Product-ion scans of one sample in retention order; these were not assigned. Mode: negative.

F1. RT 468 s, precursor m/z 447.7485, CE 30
strong (>30%): 279.2334 280.2368
weak (<5%): 185.0218 280.3398 280.3507

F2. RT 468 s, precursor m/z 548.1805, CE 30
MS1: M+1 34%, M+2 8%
strong (>30%): 193.9078 194.9135 380.2894 548.1807
medium (5-30%): 110.9844 164.9051 165.9049 167.0111 178.8843 178.9207 179.8839 185.0225 195.9173 210.9096 249.9319 250.9375 251.9443 267.9421 379.2854 500.1609 512.1596 530.1685

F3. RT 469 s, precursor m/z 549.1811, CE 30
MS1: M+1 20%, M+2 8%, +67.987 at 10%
strong (>30%): 165.9043 166.9039 167.0113 179.8843 180.8846 193.9071 194.9120 195.9081 380.2878 381.2922 549.1812
medium (5-30%): 110.9864 177.9104 178.8853 185.0237 196.9173 267.9367 268.9406 379.2872 447.2532 513.1576 531.1653

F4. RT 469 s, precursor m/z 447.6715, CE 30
strong (>30%): 279.2332
medium (5-30%): 280.2364
weak (<5%): 185.0220 279.3331

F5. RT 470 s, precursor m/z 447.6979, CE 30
strong (>30%): 279.2333 280.2364
medium (5-30%): 279.3390
weak (<5%): 185.0221

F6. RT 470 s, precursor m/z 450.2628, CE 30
strong (>30%): 280.2359 281.2399 282.2423
medium (5-30%): 279.2341 447.2525

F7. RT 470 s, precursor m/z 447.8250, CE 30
strong (>30%): 280.2366
medium (5-30%): 279.2331
weak (<5%): 185.0226 280.3368

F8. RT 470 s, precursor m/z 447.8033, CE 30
strong (>30%): 280.2367
medium (5-30%): 279.2332
weak (<5%): 280.3362

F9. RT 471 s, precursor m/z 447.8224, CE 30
strong (>30%): 280.2365
medium (5-30%): 279.2331
weak (<5%): 185.0223 280.3352

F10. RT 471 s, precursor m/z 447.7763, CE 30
strong (>30%): 280.2367
medium (5-30%): 279.2331
weak (<5%): 185.0220 280.3387 280.3521

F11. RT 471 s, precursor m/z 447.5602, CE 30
strong (>30%): 279.2333
weak (<5%): 185.0219

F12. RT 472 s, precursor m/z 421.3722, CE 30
strong (>30%): 110.9849 185.0219
medium (5-30%): 152.9958 253.2169

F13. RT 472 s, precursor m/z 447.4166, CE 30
strong (>30%): 279.2334
weak (<5%): 185.0224

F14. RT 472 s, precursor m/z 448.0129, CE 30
strong (>30%): 280.2366
medium (5-30%): 279.2332

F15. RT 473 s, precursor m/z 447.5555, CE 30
strong (>30%): 279.2334
weak (<5%): 185.0219

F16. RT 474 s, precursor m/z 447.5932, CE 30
strong (>30%): 279.2333
weak (<5%): 185.0220

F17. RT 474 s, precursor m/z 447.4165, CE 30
strong (>30%): 279.2333
weak (<5%): 185.0222

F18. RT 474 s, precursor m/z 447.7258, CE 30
strong (>30%): 279.2332 280.2367
medium (5-30%): 279.3353
weak (<5%): 185.0223 280.3365

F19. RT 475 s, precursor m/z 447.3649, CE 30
strong (>30%): 279.2334
weak (<5%): 185.0223

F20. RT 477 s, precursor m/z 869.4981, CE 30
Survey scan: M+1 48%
strong (>30%): 185.0221 279.2337 421.2368 447.2522
medium (5-30%): 253.2180
weak (<5%): 279.1802 447.3705 447.3970

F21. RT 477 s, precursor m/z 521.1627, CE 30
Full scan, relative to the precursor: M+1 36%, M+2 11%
strong (>30%): 164.9051 178.8841 178.9213 193.9073 194.9144 248.9262 250.9432 266.9348 521.1636
medium (5-30%): 116.9278 163.8985 179.8930 204.9366 206.9144 210.9101 218.9166 220.9300 249.9325 252.9184 252.9566 267.9445 309.1501

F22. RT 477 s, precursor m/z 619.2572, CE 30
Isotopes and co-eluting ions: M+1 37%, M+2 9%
strong (>30%): 518.1973 533.2196
medium (5-30%): 459.1859 473.2009 532.2135 587.2325 619.2554
weak (<5%): 447.2542 474.2052 518.3168 518.8442

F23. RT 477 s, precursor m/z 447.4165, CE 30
strong (>30%): 279.2333

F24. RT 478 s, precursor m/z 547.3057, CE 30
strong (>30%): 164.9045 193.9077 379.2860
medium (5-30%): 151.0160 163.8962 167.0112 178.8837 178.9207 179.8914 194.9154 206.9163 210.9116 249.9350 250.9423 252.9223 266.9370 267.9442 347.2594 379.1617 511.1573 529.1680
weak (<5%): 164.9960

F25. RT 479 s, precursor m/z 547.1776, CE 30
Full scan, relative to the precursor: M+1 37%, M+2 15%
strong (>30%): 164.9049 193.9078 194.9154 379.2861 547.1805
medium (5-30%): 100.9340 110.9851 116.9275 163.8979 167.0112 178.8837 178.9200 210.9110 248.9274 249.9335 250.9425 252.9212 266.9371 267.9450 279.2330 511.1575 529.1680

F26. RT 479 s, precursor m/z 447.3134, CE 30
strong (>30%): 279.2334
weak (<5%): 167.0111 185.0224

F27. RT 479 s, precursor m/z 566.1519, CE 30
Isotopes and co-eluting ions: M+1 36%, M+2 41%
strong (>30%): 177.9116 193.9075 249.9339 530.1741
medium (5-30%): 163.8965 164.9039 167.0108 194.9171 235.9185 251.9505 279.2314 280.2343 441.1472

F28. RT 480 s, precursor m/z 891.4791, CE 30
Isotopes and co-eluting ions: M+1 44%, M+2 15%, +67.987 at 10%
strong (>30%): 185.0219 279.2327 421.2379 447.2527 891.4807
medium (5-30%): 253.2170
weak (<5%): 117.8914 261.3094 447.3700

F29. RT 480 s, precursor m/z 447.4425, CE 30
strong (>30%): 279.2333
weak (<5%): 167.0112 185.0224

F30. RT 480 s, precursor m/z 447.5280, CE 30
strong (>30%): 279.2334
weak (<5%): 110.9850 167.0112

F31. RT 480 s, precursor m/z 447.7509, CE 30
strong (>30%): 279.2329 280.2365
medium (5-30%): 167.0108
weak (<5%): 110.9852 280.3428

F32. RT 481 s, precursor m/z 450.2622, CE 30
strong (>30%): 280.2371 281.2390 282.2418
medium (5-30%): 185.0183 279.2339

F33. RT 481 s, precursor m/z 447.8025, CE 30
strong (>30%): 280.2365
medium (5-30%): 279.2332
weak (<5%): 110.9850 167.0113

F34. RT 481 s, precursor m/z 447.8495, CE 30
strong (>30%): 280.2365
medium (5-30%): 279.2330
weak (<5%): 110.9852 167.0116 185.0225 280.3377 280.3502

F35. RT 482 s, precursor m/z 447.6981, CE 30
strong (>30%): 279.2334 280.2367
medium (5-30%): 167.0106 279.3363
weak (<5%): 110.9849 185.0222

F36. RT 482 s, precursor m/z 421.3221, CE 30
strong (>30%): 110.9849 185.0219
medium (5-30%): 152.9955 167.0112 253.2174

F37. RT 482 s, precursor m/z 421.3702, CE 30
strong (>30%): 110.9849 185.0219
medium (5-30%): 152.9955 167.0111 253.2172

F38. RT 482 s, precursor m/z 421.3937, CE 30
strong (>30%): 110.9848 185.0219
medium (5-30%): 152.9957 167.0112 253.2178

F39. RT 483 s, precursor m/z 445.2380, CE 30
strong (>30%): 277.2178
medium (5-30%): 167.0113 361.1505 429.2187

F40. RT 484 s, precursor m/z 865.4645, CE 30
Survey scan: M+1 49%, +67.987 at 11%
strong (>30%): 185.0224 421.2379
medium (5-30%): 167.0093 253.2163 865.4627

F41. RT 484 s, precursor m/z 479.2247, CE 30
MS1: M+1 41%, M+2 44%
strong (>30%): 171.0044 185.0219 359.1507

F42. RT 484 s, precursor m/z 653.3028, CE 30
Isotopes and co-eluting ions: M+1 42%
strong (>30%): 653.3022
medium (5-30%): 285.1278 447.1359
weak (<5%): 438.1266

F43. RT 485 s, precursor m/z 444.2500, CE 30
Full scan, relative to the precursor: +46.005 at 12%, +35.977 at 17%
strong (>30%): 360.1558 428.2185
medium (5-30%): 359.1532
weak (<5%): 428.3429

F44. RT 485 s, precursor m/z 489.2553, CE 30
strong (>30%): 185.0223 359.1538 427.2166
medium (5-30%): 253.2171
weak (<5%): 110.9844 167.0118 359.0721 359.2598 443.2476

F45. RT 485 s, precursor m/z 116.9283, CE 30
strong (>30%): 100.9248

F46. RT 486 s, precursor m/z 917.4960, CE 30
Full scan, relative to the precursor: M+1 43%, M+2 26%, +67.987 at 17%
strong (>30%): 279.2334 447.2529
medium (5-30%): 917.4963

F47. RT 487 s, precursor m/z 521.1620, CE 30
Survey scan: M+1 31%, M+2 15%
strong (>30%): 164.9050 178.9205 193.9073 194.9160 250.9427 521.1603
medium (5-30%): 110.9837 116.9277 163.8976 177.9132 178.8848 179.8925 180.8989 220.9318 236.9285 248.9238 249.9324 266.9357 409.1741
weak (<5%): 235.9157

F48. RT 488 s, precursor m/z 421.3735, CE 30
strong (>30%): 110.9849 185.0223
medium (5-30%): 152.9954 167.0113 253.2177

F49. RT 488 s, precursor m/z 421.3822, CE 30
strong (>30%): 110.9849 185.0220
medium (5-30%): 152.9957 167.0112 253.2173

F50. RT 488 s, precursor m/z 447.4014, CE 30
strong (>30%): 279.2332
medium (5-30%): 167.0113
weak (<5%): 110.9854

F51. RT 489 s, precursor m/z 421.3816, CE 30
strong (>30%): 110.9849 185.0220
medium (5-30%): 152.9952 167.0114 253.2179

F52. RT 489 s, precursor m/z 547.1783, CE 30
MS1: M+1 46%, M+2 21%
strong (>30%): 164.9046 193.9079 194.9157 379.2874 547.1793
medium (5-30%): 110.9848 116.9279 154.9399 163.8973 167.0109 178.8849 188.9068 235.9176 249.9349 250.9404 266.9377 279.2358 347.2613 511.1569

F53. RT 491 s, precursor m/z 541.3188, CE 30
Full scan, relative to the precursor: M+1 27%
strong (>30%): 192.0439 193.0509

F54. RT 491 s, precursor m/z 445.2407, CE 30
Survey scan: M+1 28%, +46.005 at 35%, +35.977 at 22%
strong (>30%): 277.2186 361.1535 429.2164

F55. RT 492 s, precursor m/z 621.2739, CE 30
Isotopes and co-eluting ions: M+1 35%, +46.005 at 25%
strong (>30%): 513.2314 530.2335 545.2567

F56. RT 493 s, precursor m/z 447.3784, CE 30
strong (>30%): 279.2332
medium (5-30%): 167.0111
weak (<5%): 279.3408

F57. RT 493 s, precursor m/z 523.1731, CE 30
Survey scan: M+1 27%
strong (>30%): 164.9042 523.1799

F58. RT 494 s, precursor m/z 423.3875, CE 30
strong (>30%): 255.2331

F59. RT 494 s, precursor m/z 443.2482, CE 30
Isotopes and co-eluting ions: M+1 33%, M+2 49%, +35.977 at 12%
strong (>30%): 359.1531 427.2166

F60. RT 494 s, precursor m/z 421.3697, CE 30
strong (>30%): 110.9847 185.0223
medium (5-30%): 152.9952 167.0113 253.2169

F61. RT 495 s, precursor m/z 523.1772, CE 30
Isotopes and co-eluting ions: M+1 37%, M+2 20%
strong (>30%): 164.9039 178.8835 178.9203 193.9078 194.9144 266.9391 523.1792
medium (5-30%): 249.9361

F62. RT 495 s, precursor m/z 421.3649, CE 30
strong (>30%): 110.9849 185.0222
medium (5-30%): 152.9955 167.0114 253.2182

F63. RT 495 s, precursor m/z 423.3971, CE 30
strong (>30%): 255.2330

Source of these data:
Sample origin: Ipomoea batatas
MS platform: Shimadzu LCMS-9030
Study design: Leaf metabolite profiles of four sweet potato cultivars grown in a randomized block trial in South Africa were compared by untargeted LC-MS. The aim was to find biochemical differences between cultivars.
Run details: material: leaves; extract: 80% methanol; method: reversed-phase C18, negative mode, Shimadzu LCMS-9030 qTOF; strain: Jane
Title: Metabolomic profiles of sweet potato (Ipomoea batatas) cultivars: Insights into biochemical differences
